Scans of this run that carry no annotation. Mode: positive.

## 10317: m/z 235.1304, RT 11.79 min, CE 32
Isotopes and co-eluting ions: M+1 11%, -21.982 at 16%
58.961 14
84.960 55
100.992 23
158.904 24
163.030 29
188.916 19
189.044 63
202.894 26
202.984 25
206.926 34
207.053 54
220.906 28
235.130 999

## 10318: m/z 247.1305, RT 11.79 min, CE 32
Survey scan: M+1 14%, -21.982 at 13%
84.959 214
158.928 164
171.006 134
183.913 100
184.913 231
189.017 141
201.017 154
203.033 140
204.936 110
218.955 117
219.026 287
232.928 309
233.043 283
247.129 999

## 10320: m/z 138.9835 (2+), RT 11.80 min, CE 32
79.072 999

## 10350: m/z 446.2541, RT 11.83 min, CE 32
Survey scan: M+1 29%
57.051 330
81.070 999
99.081 488
110.151 337
156.073 388
319.178 410

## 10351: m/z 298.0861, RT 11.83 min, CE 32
55.935 222
84.960 215
182.891 161
203.868 205
251.889 131
253.865 999
266.013 147
266.073 233
266.145 303
271.873 251
282.054 253
283.913 401
284.032 430
284.149 847

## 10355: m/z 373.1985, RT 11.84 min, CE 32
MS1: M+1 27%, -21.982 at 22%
355.190 39
373.199 999

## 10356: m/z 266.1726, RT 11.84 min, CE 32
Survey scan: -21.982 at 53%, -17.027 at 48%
84.960 110
219.900 113
234.204 832
235.131 126
237.908 319
249.148 39
251.923 83
266.175 999

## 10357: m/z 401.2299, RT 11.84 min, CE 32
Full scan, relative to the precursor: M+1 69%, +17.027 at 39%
69.192 27
80.810 28
383.217 35
401.232 999

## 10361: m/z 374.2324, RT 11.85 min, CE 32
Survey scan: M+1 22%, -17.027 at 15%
138.056 81
139.063 146
151.065 119
176.070 156
177.079 231
190.087 510
191.094 999
204.101 477
218.122 120
247.158 539
248.165 226
356.202 133

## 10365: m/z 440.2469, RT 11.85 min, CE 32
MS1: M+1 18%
117.071 150
131.016 215
131.086 146
148.043 999
190.872 150
257.189 152
275.201 336
283.205 142
297.814 143
301.216 773
335.202 139
397.900 149
422.234 386
440.251 653

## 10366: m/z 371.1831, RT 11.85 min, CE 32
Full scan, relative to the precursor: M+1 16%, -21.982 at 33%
202.874 37
230.026 35
304.944 41
353.173 84
371.179 999

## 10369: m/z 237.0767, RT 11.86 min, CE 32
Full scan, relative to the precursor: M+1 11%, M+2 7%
73.047 147
84.961 155
99.080 91
107.053 89
179.919 85
180.925 128
195.914 87
197.932 97
208.031 81
208.072 148
216.232 81
224.001 77
224.012 101
224.065 999

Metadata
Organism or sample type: Homo sapiens
Instrument: Thermo Q Exactive HF-X Orbitrap
Material: seminal plasma
Birth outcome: Not-live birth
Clinical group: normal semen quality
Sample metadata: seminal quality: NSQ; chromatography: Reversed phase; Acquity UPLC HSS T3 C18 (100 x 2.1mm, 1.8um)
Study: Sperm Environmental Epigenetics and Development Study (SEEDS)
